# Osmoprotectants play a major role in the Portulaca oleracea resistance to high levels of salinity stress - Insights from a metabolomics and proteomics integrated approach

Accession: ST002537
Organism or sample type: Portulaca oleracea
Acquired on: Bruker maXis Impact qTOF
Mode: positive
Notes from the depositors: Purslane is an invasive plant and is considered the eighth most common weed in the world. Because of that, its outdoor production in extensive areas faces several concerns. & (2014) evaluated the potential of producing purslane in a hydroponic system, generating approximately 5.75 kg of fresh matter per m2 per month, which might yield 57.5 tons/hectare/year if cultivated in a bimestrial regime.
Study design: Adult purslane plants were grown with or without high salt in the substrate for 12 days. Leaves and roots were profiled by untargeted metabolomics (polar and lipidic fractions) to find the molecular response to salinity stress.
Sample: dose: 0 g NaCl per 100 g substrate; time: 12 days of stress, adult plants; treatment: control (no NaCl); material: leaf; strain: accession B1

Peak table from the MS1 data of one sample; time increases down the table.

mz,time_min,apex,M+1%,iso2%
687.442,4.60,1.7e3,-,-
1070.762,4.60,1.0e3,-,-
722.514,4.60,8.8e2,-,-
360.322,4.60,8.2e2,-,-
308.193,4.60,8.0e2,-,-
801.627,4.61,1.7e3,-,-
461.362,4.61,9.6e2,-,-
897.642,4.61,8.6e2,-,-
666.463,4.62,1.2e3,-,-
812.616,4.62,1.2e3,-,-
704.413,4.62,9.5e2,-,-
838.597,4.62,9.4e2,-,-
681.160,4.62,8.6e2,-,-
758.220,4.63,8.7e2,-,-
512.481,4.64,1.2e3,-,-
984.204,4.64,1.2e3,-,-
482.404,4.64,1.1e3,-,-
817.262,4.64,9.9e2,-,-
830.670,4.65,1.6e3,62,-
894.313,4.65,8.6e2,-,-
1343.930,4.65,8.0e2,-,-
868.625,4.65,1.2e3,-,-
777.896,4.65,9.8e2,-,-
477.445,4.65,8.7e2,-,-
913.662,4.65,8.5e2,-,-
807.587,4.66,1.8e3,-,-
926.162,4.66,1.2e3,-,-
489.805,4.66,1.1e3,-,-
471.796,4.66,9.9e2,-,-
896.640,4.66,9.9e2,-,-
341.306,4.66,8.3e2,-,-
623.031,4.67,1.0e3,-,-
662.147,4.68,8.8e2,-,-
371.101,4.69,9.9e2,-,-
362.864,4.69,8.0e2,-,-
377.326,4.70,8.9e2,-,-
313.274,4.70,1.8e3,-,-
700.508,4.70,8.1e2,-,-
632.458,4.71,1.8e3,-,-
983.704,4.71,9.9e2,-,-
897.142,4.71,9.3e2,-,-
335.257,4.73,1.7e3,-,-
331.922,4.73,9.7e2,-,-
416.432,4.73,9.6e2,-,-
775.603,4.74,1.5e3,-,-
297.242,4.74,1.1e3,-,-
1071.266,4.75,9.1e2,-,-
751.536,4.75,9.0e2,-,-
367.113,4.75,8.0e2,-,-
299.161,4.75,1.4e3,-,-
299.257,4.75,9.6e2,-,-
1042.245,4.75,8.6e2,-,-
526.429,4.76,9.0e2,-,-
359.316,4.77,1.1e3,-,-
471.794,4.78,1.3e3,-,-
325.201,4.78,1.1e3,-,-
926.163,4.78,1.1e3,-,-
1041.744,4.78,8.6e2,-,-
409.382,4.79,1.7e3,44,-
354.282,4.79,9.0e2,-,-
433.331,4.79,8.5e2,-,-
855.954,4.79,8.4e2,-,-
432.456,4.79,7.8e2,-,-
324.152,4.80,8.1e2,-,-
456.425,4.80,1.4e3,-,-
797.244,4.80,1.1e3,-,-
839.099,4.81,1.3e3,-,-
360.323,4.81,9.0e2,-,-
368.424,4.81,8.8e2,-,-
363.399,4.82,9.2e2,-,-
468.388,4.82,9.0e2,-,-
558.249,4.82,8.1e2,-,-
835.940,4.83,9.0e2,133,-
438.378,4.84,1.0e3,-,-
739.201,4.84,9.1e2,-,-
362.925,4.85,1.8e3,-,-
295.299,4.85,1.0e3,-,-
505.854,4.85,9.2e2,-,-
979.686,4.85,8.6e2,-,-
720.524,4.85,8.2e2,-,-
428.396,4.85,1.6e3,-,-
778.565,4.85,1.3e3,-,-
479.386,4.86,1.8e3,42,-
300.896,4.86,1.1e3,-,-
617.513,4.88,1.0e3,-,-
310.201,4.88,1.0e3,-,-
495.832,4.89,9.8e2,-,-
955.688,4.89,9.0e2,-,-
1013.729,4.89,9.0e2,-,-
1071.266,4.89,7.7e2,-,-
813.619,4.90,1.4e3,45,-
810.080,4.90,1.0e3,-,-
752.040,4.90,8.1e2,-,-
816.925,4.90,1.4e3,-,-
867.619,4.90,1.4e3,-,-
327.078,4.90,8.2e2,-,-
430.911,4.91,8.9e2,-,-
371.227,4.92,8.5e2,-,-
933.345,4.92,8.0e2,-,-
812.615,4.93,1.8e3,-,-
868.621,4.93,9.6e2,-,-
855.287,4.93,8.7e2,-,-
300.894,4.93,8.4e2,-,-
781.059,4.93,8.3e2,-,-
664.461,4.93,8.0e2,-,-
461.397,4.94,9.1e2,-,-
700.508,4.94,8.5e2,-,-
1070.765,4.94,7.9e2,-,-
875.302,4.95,8.6e2,-,-
894.313,4.95,8.5e2,-,-
868.121,4.95,1.3e3,-,-
722.514,4.95,9.2e2,-,-
499.355,4.96,1.6e3,-,-
925.660,4.96,1.1e3,-,-
759.565,4.96,9.0e2,-,-
762.896,4.97,1.3e3,-,-
461.361,4.97,1.1e3,-,-
325.202,4.97,9.6e2,-,-
378.900,4.99,8.6e2,-,-
468.389,5.00,1.2e3,-,-
484.382,5.00,1.2e3,-,-
869.556,5.00,9.3e2,-,-
836.608,5.00,9.2e2,-,-
762.435,5.00,7.9e2,-,-
763.242,5.00,9.7e2,-,-
299.256,5.00,9.3e2,-,-
360.322,5.01,1.2e3,-,-
797.913,5.01,1.1e3,-,-
486.305,5.01,9.3e2,-,-
1041.746,5.01,8.4e2,107,-
642.465,5.01,8.2e2,-,-
300.896,5.02,1.4e3,-,-
388.254,5.02,1.1e3,-,-
359.314,5.02,8.0e2,-,-
763.296,5.03,1.6e3,-,-
936.530,5.03,1.4e3,-,-
700.842,5.03,1.2e3,-,-
988.544,5.03,1.0e3,-,-
800.658,5.04,1.1e3,62,-
382.301,5.04,1.0e3,-,-
868.543,5.04,8.6e2,-,-
982.527,5.04,8.1e2,-,-
904.532,5.05,1.3e3,58,-
816.592,5.05,9.1e2,-,-
768.901,5.05,8.8e2,-,-
763.004,5.05,1.3e3,-,-
768.554,5.05,9.9e2,-,-
767.621,5.05,7.9e2,-,-
822.641,5.06,1.5e3,55,-
764.298,5.06,1.3e3,-,-
395.366,5.06,1.1e3,-,-
800.617,5.06,9.8e2,-,-
802.559,5.07,1.2e3,-,-
797.243,5.07,8.5e2,-,-
331.002,5.07,7.9e2,-,-
482.405,5.08,1.1e3,-,-
838.597,5.09,1.4e3,-,-
1002.643,5.10,1.3e3,-,-
430.911,5.10,8.0e2,-,-
406.329,5.11,8.9e2,-,-
1071.768,5.11,8.8e2,-,-
299.258,5.12,9.2e2,-,-
435.359,5.12,8.6e2,-,-
913.996,5.13,8.8e2,-,-
433.330,5.14,1.1e3,-,-
874.632,5.14,9.9e2,-,-
855.955,5.14,9.8e2,-,-
983.702,5.14,9.4e2,-,-
797.912,5.14,8.7e2,-,-
746.568,5.15,1.8e3,77,-
805.600,5.15,1.6e3,55,-
875.301,5.15,1.0e3,-,-
616.254,5.15,1.0e3,-,-
424.363,5.15,9.2e2,-,-
324.152,5.15,8.8e2,-,-
1003.645,5.15,8.2e2,-,-
934.655,5.16,1.7e3,61,-
345.137,5.16,1.1e3,-,-
758.219,5.16,8.8e2,-,-
701.176,5.16,8.0e2,-,-
821.599,5.17,1.1e3,-,-
784.652,5.17,1.1e3,-,-
682.635,5.18,1.2e3,-,-
1100.289,5.18,1.0e3,-,-
913.663,5.18,9.3e2,-,-
812.608,5.18,8.5e2,-,-
855.286,5.18,7.9e2,-,-
837.576,5.18,7.9e2,-,-
549.405,5.19,1.0e3,-,-
739.870,5.19,9.5e2,-,-
505.853,5.20,8.6e2,-,-
367.113,5.21,1.2e3,-,-
971.705,5.21,1.1e3,-,-
878.584,5.21,1.1e3,-,-
826.571,5.21,1.0e3,-,-
325.201,5.21,8.8e2,-,-
359.315,5.21,8.0e2,-,-
722.514,5.22,9.9e2,-,-
430.912,5.22,9.6e2,-,-
913.660,5.22,8.8e2,-,-
299.162,5.22,8.7e2,-,-
441.297,5.25,1.6e3,-,-
546.535,5.25,1.5e3,-,-
946.572,5.25,1.4e3,59,-
1012.722,5.25,8.6e2,-,-
642.800,5.25,8.2e2,-,-
894.650,5.26,9.0e2,-,-
701.174,5.26,7.9e2,-,-
955.182,5.27,1.0e3,-,-
406.330,5.27,8.8e2,-,-
739.537,5.28,1.2e3,-,-
816.593,5.28,9.4e2,-,-
836.273,5.29,1.2e3,-,-
797.913,5.29,1.2e3,-,-
817.260,5.29,8.4e2,-,-
473.399,5.30,1.3e3,-,-
372.319,5.30,1.2e3,-,-
410.386,5.30,1.0e3,-,-
1041.745,5.30,1.0e3,-,-
664.463,5.30,8.6e2,-,-
547.537,5.30,7.8e2,-,-
925.659,5.31,1.1e3,-,-
397.271,5.31,1.0e3,-,-
297.242,5.32,1.2e3,-,-
896.640,5.32,1.1e3,-,-
913.996,5.32,1.1e3,-,-
482.403,5.32,9.8e2,-,-
868.120,5.33,1.0e3,-,-
855.284,5.33,7.9e2,-,-
720.524,5.34,1.1e3,-,-
1099.785,5.34,7.8e2,-,-
824.569,5.35,9.9e2,-,-
445.367,5.35,9.8e2,-,-
821.588,5.35,8.9e2,-,-
505.851,5.35,8.1e2,-,-
593.512,5.35,1.0e3,-,-
984.706,5.35,9.4e2,-,-
817.260,5.35,8.4e2,-,-
413.414,5.35,8.2e2,-,-
417.263,5.36,9.4e2,-,-
781.058,5.36,8.4e2,-,-
835.938,5.36,8.4e2,-,-
526.430,5.36,8.4e2,-,-
1012.722,5.36,8.1e2,-,-
782.565,5.37,9.5e2,-,-
719.854,5.38,1.0e3,-,-
308.193,5.38,1.0e3,-,-
739.871,5.38,7.8e2,-,-
617.501,5.39,1.9e3,-,-
466.352,5.39,9.5e2,-,-
310.201,5.39,8.9e2,-,-
1042.248,5.39,7.9e2,-,-
571.387,5.40,9.0e2,-,-
575.503,5.41,1.7e3,41,-
897.143,5.41,8.8e2,-,-
1013.225,5.41,8.3e2,-,-
823.568,5.42,1.8e3,58,-
817.261,5.42,1.1e3,-,-
874.967,5.43,1.2e3,-,-
662.149,5.43,8.8e2,-,-
445.423,5.44,1.3e3,-,-
341.304,5.44,8.8e2,-,-
870.623,5.45,1.2e3,-,-
751.535,5.45,9.8e2,-,-
382.301,5.45,9.1e2,-,-
803.642,5.45,1.3e3,-,-
758.884,5.45,1.2e3,-,-
526.431,5.45,9.4e2,-,-
810.080,5.45,7.8e2,-,-
299.258,5.46,9.1e2,-,-
894.314,5.47,1.0e3,-,-
324.152,5.48,1.3e3,-,-
1100.290,5.48,8.1e2,-,-
925.660,5.49,1.1e3,-,-
353.266,5.50,1.4e3,-,-
739.202,5.50,9.5e2,-,-
299.161,5.50,8.8e2,-,-
378.900,5.50,8.6e2,-,-
642.468,5.50,7.9e2,-,-
874.967,5.50,1.3e3,-,-
926.161,5.51,9.1e2,-,-
983.703,5.51,8.7e2,-,-
489.806,5.52,1.7e3,-,-
417.262,5.52,9.6e2,-,-
336.929,5.52,8.8e2,-,-
453.347,5.53,1.1e3,-,-
855.954,5.53,1.1e3,-,-
432.420,5.53,9.4e2,-,-
778.231,5.54,1.3e3,-,-
816.591,5.54,1.1e3,-,-
299.259,5.54,1.0e3,-,-
437.375,5.55,1.8e3,-,-
897.141,5.55,1.2e3,64,-
549.405,5.55,1.0e3,-,-
310.201,5.55,9.7e2,-,-
851.759,5.55,8.5e2,-,-
436.277,5.55,1.4e3,-,-
471.794,5.55,1.3e3,-,-
505.851,5.55,1.0e3,-,-
661.813,5.55,9.6e2,-,-
1013.223,5.55,9.5e2,-,-
362.158,5.56,1.0e3,-,-
430.912,5.56,9.3e2,-,-
664.462,5.56,8.4e2,-,-
571.387,5.56,7.9e2,-,-
720.189,5.57,1.3e3,-,-
345.133,5.57,1.2e3,-,-
810.077,5.57,9.3e2,-,-
371.228,5.57,8.6e2,-,-
368.883,5.58,1.0e3,-,-
1099.784,5.58,9.8e2,-,-
315.156,5.59,1.2e3,-,-
1042.246,5.59,1.0e3,-,-
1071.264,5.59,7.7e2,-,-
438.378,5.60,1.6e3,-,-
339.289,5.60,9.1e2,-,-
797.913,5.60,8.5e2,-,-
435.360,5.60,7.8e2,-,-
835.939,5.60,8.8e2,-,-
777.896,5.61,1.3e3,-,-
954.682,5.61,9.6e2,-,-
306.893,5.61,9.4e2,-,-
341.305,5.61,8.9e2,-,-
867.619,5.61,8.5e2,-,-
720.525,5.61,8.4e2,-,-
776.614,5.62,8.6e2,-,-
815.635,5.63,1.4e3,-,-
926.162,5.63,1.1e3,-,-
362.865,5.65,9.3e2,-,-
733.287,5.65,8.0e2,-,-
955.181,5.66,9.6e2,-,-
739.203,5.67,1.3e3,-,-
300.896,5.68,1.2e3,-,-
797.914,5.68,8.7e2,-,-
681.829,5.70,1.2e3,-,-
739.872,5.70,8.3e2,-,-
896.651,5.70,1.4e3,71,-
810.078,5.70,1.0e3,-,-
441.407,5.70,9.3e2,-,-
971.704,5.70,9.0e2,-,-
835.938,5.70,9.0e2,-,-
894.647,5.70,8.5e2,-,-
838.597,5.71,1.1e3,-,-
926.163,5.71,1.1e3,-,-
855.285,5.71,9.5e2,-,-
304.895,5.73,1.0e3,-,-
367.114,5.73,8.3e2,-,-
858.702,5.74,1.8e3,67,-
360.322,5.74,8.9e2,-,-
661.813,5.74,8.5e2,-,-
836.608,5.74,1.1e3,-,-
300.931,5.74,9.9e2,-,-
720.189,5.75,1.3e3,-,-
306.894,5.75,1.1e3,-,-
423.398,5.75,9.4e2,-,-
952.690,5.75,7.9e2,-,-
839.099,5.76,1.0e3,-,-
486.306,5.76,9.0e2,-,-
461.362,5.77,1.1e3,-,-
308.194,5.77,8.2e2,-,-
642.800,5.77,8.0e2,-,-
299.259,5.78,9.1e2,-,-
758.883,5.79,1.1e3,-,-
623.030,5.79,1.1e3,-,-
751.535,5.79,1.0e3,-,-
952.356,5.79,9.6e2,-,-
802.632,5.79,8.4e2,-,-
642.513,5.80,1.8e3,-,-
867.619,5.80,9.7e2,-,-
778.565,5.80,8.6e2,-,-
505.853,5.81,9.2e2,-,-
359.315,5.81,8.8e2,-,-
619.529,5.82,1.1e3,-,-
455.312,5.82,9.6e2,-,-
681.159,5.84,9.4e2,-,-
616.251,5.84,9.3e2,-,-
1441.931,5.84,8.1e2,-,-
897.139,5.85,1.7e3,-,-
684.201,5.85,9.5e2,-,-
1008.716,5.85,9.0e2,-,-
962.523,5.86,1.7e3,55,-
985.513,5.86,1.4e3,-,-
835.938,5.86,9.6e2,-,-
955.183,5.86,8.5e2,-,-
1023.691,5.87,1.1e3,72,-
662.147,5.87,1.0e3,-,-
1036.476,5.87,9.2e2,-,-
910.532,5.87,9.2e2,-,-
894.984,5.87,8.8e2,-,-
894.312,5.88,1.6e3,-,-
1438.925,5.88,1.2e3,-,-
1002.759,5.88,9.5e2,-,-
925.530,5.89,1.7e3,60,-
324.152,5.89,1.1e3,-,-
872.575,5.89,1.0e3,-,-
1003.763,5.89,9.9e2,-,-
1053.499,5.89,8.9e2,-,-
304.895,5.89,8.6e2,-,-
976.496,5.89,1.4e3,95,73
489.805,5.89,1.3e3,-,-
